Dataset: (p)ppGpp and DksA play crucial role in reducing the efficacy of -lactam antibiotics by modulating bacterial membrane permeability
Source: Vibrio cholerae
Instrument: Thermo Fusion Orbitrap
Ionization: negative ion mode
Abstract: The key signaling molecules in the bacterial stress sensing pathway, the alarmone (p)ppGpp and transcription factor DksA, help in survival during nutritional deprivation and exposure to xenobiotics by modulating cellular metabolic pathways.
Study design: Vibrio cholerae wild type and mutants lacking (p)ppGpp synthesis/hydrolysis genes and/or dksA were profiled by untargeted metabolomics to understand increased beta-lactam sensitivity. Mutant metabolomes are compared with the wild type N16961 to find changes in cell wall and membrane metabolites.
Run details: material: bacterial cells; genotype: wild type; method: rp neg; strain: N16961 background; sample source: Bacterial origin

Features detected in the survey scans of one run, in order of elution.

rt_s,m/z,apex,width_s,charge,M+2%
733,536.8844,8.2e3,35,-,-
733,667.8585,5.7e3,41,-,-
733,410.8652,5.4e3,46,-,-
735,452.9230,2.4e4,46,-,-
735,400.9095,1.6e4,34,-,-
735,166.9941,9.6e3,30,-,-
735,640.8397,7.5e3,21,-,-
735,390.8807,7.4e3,25,-,-
735,254.9058,7.0e3,27,-,-
735,458.8687,6.6e3,28,-,-
735,498.9162,5.7e3,35,-,-
735,656.8136,5.4e3,23,-,-
737,510.8815,8.6e3,41,-,-
737,615.8450,7.5e3,39,-,-
737,526.8561,6.5e3,23,-,-
737,172.9413,4.9e3,32,-,-
737,282.9365,4.0e3,14,-,-
737,191.9305,3.8e3,16,-,-
739,468.8970,1.4e4,30,-,-
739,228.9030,8.6e3,28,-,-
739,459.8845,7.1e3,28,-,-
739,578.8693,6.0e3,43,-,-
739,594.8429,4.9e3,19,-,-
739,127.0399,4.8e3,25,-,-
739,279.8569,3.8e3,9,-,-
740,420.2508,6.0e3,80,-,-
740,527.8719,5.8e3,21,-,-
740,145.9496,5.2e3,44,-,-
740,181.0716,3.4e3,12,-,-
742,91.0139,1.7e4,30,-,-
742,588.8979,8.6e3,34,-,-
742,589.8425,6.2e3,27,-,-
742,281.9248,5.5e3,34,-,-
742,118.9307,4.8e3,44,-,-
742,112.9708,4.8e3,21,-,-
742,298.9435,4.5e3,41,-,-
742,201.9061,3.9e3,14,-,-
742,146.9875,3.5e3,20,-,-
742,176.9622,3.0e3,16,-,-
744,280.9383,1.6e4,25,-,-
744,201.9324,7.2e3,32,-,-
744,485.8871,7.1e3,41,-,-
746,184.9503,1.1e4,32,-,-
746,136.9834,6.6e3,27,-,-
746,76.9878,5.6e3,37,-,-
746,172.9578,5.2e3,58,-,-
746,708.8277,3.9e3,19,-,-
746,370.9359,3.8e3,12,-,-
746,290.8736,3.8e3,7,-,-
746,220.9659,3.8e3,14,-,-
746,143.1076,3.4e3,16,-,-
746,146.9436,3.3e3,18,-,-
747,196.9469,4.9e3,50,-,-
747,546.8407,4.4e3,16,-,-
749,90.9955,1.2e4,16,-,-
749,330.9210,4.5e3,34,-,-
749,388.9131,4.0e3,28,-,-
749,254.9391,2.7e3,14,-,-
751,320.9534,1.1e4,30,-,-
751,126.9791,5.6e3,34,-,-
751,203.8863,4.2e3,18,-,-
751,344.9113,3.7e3,21,-,-
751,204.9247,2.9e3,11,-,-
753,90.9927,1.8e4,12,-,-
753,90.7734,5.0e3,14,-,-
753,91.2345,4.0e3,39,-,-
753,231.9555,3.0e3,11,-,-
753,113.0005,2.8e3,16,-,-
755,219.9516,5.8e3,37,-,-
755,91.0150,4.9e3,12,-,-
755,317.8306,4.9e3,9,-,-
755,412.8990,4.4e3,12,-,-
755,521.8550,4.3e3,30,-,-
755,202.9610,4.2e3,28,-,-
755,547.9575,3.6e3,21,-,-
755,340.8996,3.0e3,23,-,-
756,96.9599,2.3e4,19,-,-
758,382.9404,5.9e3,53,-,-
758,130.9790,3.5e3,27,-,-
758,336.9307,3.2e3,41,-,-
758,146.0457,3.2e3,12,-,-
758,507.8759,2.8e3,12,-,-
760,270.9710,2.4e4,44,-,-
760,242.9760,1.5e4,35,-,-
760,119.9073,5.2e3,57,-,-
760,113.0606,4.9e3,34,-,-
760,313.8807,4.5e3,19,-,-
760,380.9003,4.0e3,30,-,-
760,132.0301,3.9e3,30,-,-
760,221.9029,3.3e3,19,-,-
762,260.9321,4.0e3,18,-,-
763,96.9694,3.5e4,37,-,-
763,102.0195,2.5e4,57,-,-
763,136.8617,9.3e3,34,-,-
763,164.9984,6.9e3,51,-,-
763,386.9173,6.1e3,50,-,-
763,292.9584,4.0e3,52,-,-
763,274.9603,3.4e3,35,-,-
763,209.9837,2.9e3,14,-,-
763,286.9189,2.9e3,11,-,-
765,136.8630,2.6e4,61,-,-
765,90.9930,1.7e4,23,-,-
765,90.7730,6.0e3,68,-,-
767,177.9570,1.0e4,66,-,-
767,362.9347,5.5e3,44,-,-
767,138.8600,5.0e3,69,-,-
767,177.0404,3.8e3,21,-,-
767,163.9287,3.4e3,27,-,-
767,378.8966,2.9e3,28,-,-
769,410.9354,5.1e3,66,-,-
769,482.8996,4.8e3,62,-,-
769,152.9253,3.1e3,45,-,-
769,201.9061,2.6e3,16,-,-
770,595.6640,1.5e4,69,-,-
770,356.9201,8.1e3,37,-,-
770,159.0074,4.0e3,14,-,-
770,395.8649,3.6e3,30,-,-
770,421.8839,3.5e3,25,-,-
770,453.8677,3.3e3,12,-,-
770,84.9905,3.1e3,25,-,-
770,133.0140,2.7e3,14,-,-
772,338.9165,4.5e3,23,-,-
772,361.8724,3.9e3,18,-,-
772,617.2258,3.6e3,71,-,-
772,204.9933,3.4e3,57,-,-
772,191.9309,2.9e3,23,-,-
774,134.0471,3.3e4,67,-,-
774,196.9439,1.7e4,46,-,-
774,173.5508,6.0e3,18,-,-
774,334.9397,5.4e3,41,-,-
774,266.9520,4.1e3,48,-,-
774,364.8780,3.2e3,30,-,-
774,280.9415,3.2e3,9,-,-
774,387.8760,2.4e3,18,-,-
776,366.9114,4.7e3,62,-,-
776,222.9847,3.7e3,28,-,-
776,572.8520,3.1e3,11,-,-
778,91.0141,1.6e4,32,-,-
778,294.9470,7.6e3,35,-,-
778,91.2349,7.0e3,48,-,-
778,172.9413,4.3e3,16,-,-
778,511.8532,4.1e3,43,-,-
778,200.9652,3.3e3,30,-,-
779,124.0402,3.1e3,11,-,-
781,101.0242,3.4e4,75,-,-
781,406.9033,6.0e3,22,-,-
781,364.9353,4.7e3,64,-,-
781,214.9534,4.1e3,57,-,-
781,327.8593,3.7e3,21,-,-
781,179.0349,3.3e3,34,-,-
783,440.9119,4.1e3,57,-,-
783,327.8774,3.7e3,16,-,-
783,132.0301,3.4e3,14,-,-
783,88.9879,3.3e3,23,-,-
783,76.0119,2.4e3,16,-,-
785,286.9189,3.6e3,12,-,-
785,232.9446,3.4e3,46,-,-
785,576.8641,3.2e3,9,-,-
785,141.0190,2.8e3,27,-,-
786,102.0195,2.5e4,7,-,-
786,118.9308,3.3e3,25,-,-
786,181.0717,2.5e3,18,-,-
788,163.0399,5.0e3,87,-,-
788,187.9343,3.8e3,32,-,-
788,172.0978,3.7e3,30,-,-
788,354.9455,3.6e3,35,-,-
790,236.9365,4.8e3,84,-,-
790,238.9571,3.7e3,19,-,-
790,159.9818,3.4e3,14,-,-
792,91.0139,1.7e4,16,-,-
792,91.2349,5.9e3,11,-,-
792,106.9929,4.3e3,41,-,-
792,382.5507,4.0e3,13,-,-
792,403.5559,3.2e3,16,-,-
792,162.8933,2.8e3,23,-,-
794,191.9311,5.0e3,25,-,-
794,313.8805,2.9e3,14,-,-
795,196.9445,1.1e4,13,-,-
795,225.9267,5.5e3,59,-,-
795,176.9603,3.7e3,32,-,-
795,146.0457,3.6e3,29,-,-
795,364.8962,3.4e3,23,-,-
795,318.9298,3.3e3,14,-,-
795,204.9568,3.2e3,22,-,-
797,161.8756,4.7e3,9,-,-
797,346.8902,4.7e3,57,-,-
797,151.0399,3.3e3,23,-,-
797,377.0056,3.1e3,30,-,-
797,304.9094,3.1e3,37,-,-
797,132.0300,2.4e3,22,-,-
799,117.0191,3.1e4,13,-,-
799,186.9340,4.3e3,29,-,-
799,161.8424,4.0e3,14,-,-
799,138.9067,3.2e3,25,-,-
799,92.0097,3.0e3,13,-,-
801,233.9308,1.3e4,50,-,-
801,125.0243,3.2e3,29,-,-
801,222.9847,2.8e3,18,-,-
801,403.8787,2.5e3,11,-,-
803,111.0086,3.6e3,61,-,-
803,325.9065,3.2e3,25,-,-
803,428.8718,3.0e3,22,-,-
804,172.9579,2.9e3,12,-,-
804,361.8725,2.8e3,14,-,-
804,154.9961,2.6e3,11,-,-
804,340.8998,2.1e3,11,-,-
806,430.9287,4.3e3,28,-,-
806,244.9856,3.6e3,23,-,-
806,387.1146,3.5e3,14,-,-
806,234.9120,2.7e3,23,-,-
810,91.0142,1.9e4,18,-,-
810,90.9932,1.8e4,25,-,-
810,91.2349,9.1e3,11,-,-
810,385.8802,2.8e3,23,-,-
810,338.9165,2.8e3,14,-,-
810,243.9470,2.7e3,18,-,-
812,382.5506,4.3e3,12,-,-
812,349.9122,3.8e3,18,-,-
813,174.8288,3.9e3,19,-,-
813,88.9879,3.3e3,28,-,-
813,321.9046,2.7e3,23,-,-
815,266.9520,3.6e3,12,-,-
815,162.8933,3.4e3,23,-,-
815,113.0002,3.0e3,30,-,-
815,90.7736,2.9e3,16,-,-
815,163.8394,2.7e3,19,-,-
815,238.9371,2.5e3,16,-,-
815,196.9464,2.0e3,11,-,-
817,292.9090,4.4e3,29,-,-
817,460.8561,3.8e3,39,-,-
817,124.0402,3.2e3,27,-,-
817,313.8807,3.1e3,18,-,-
817,186.8977,2.9e3,11,-,-
817,214.9534,2.9e3,14,-,-
817,107.9936,2.6e3,23,-,-
817,277.0118,2.1e3,11,-,-
820,201.9062,4.3e3,14,-,-
820,229.9372,3.1e3,19,-,-
820,232.9446,2.9e3,18,-,-
822,133.0141,4.0e3,25,-,-
822,256.8220,3.3e3,9,-,-
826,117.0192,3.3e4,21,-,-
826,127.0148,1.4e4,76,-,-
826,468.8968,3.1e3,11,-,-
826,282.8413,2.7e3,9,-,-
826,227.9669,2.5e3,11,-,-
827,191.0197,3.3e3,14,-,-
827,219.9515,3.1e3,18,-,-
827,286.9190,2.9e3,14,-,-
829,317.8925,3.2e3,11,-,-
829,357.8732,3.0e3,18,-,-
833,101.0242,3.2e4,9,-,-
833,599.8708,3.8e3,19,-,-
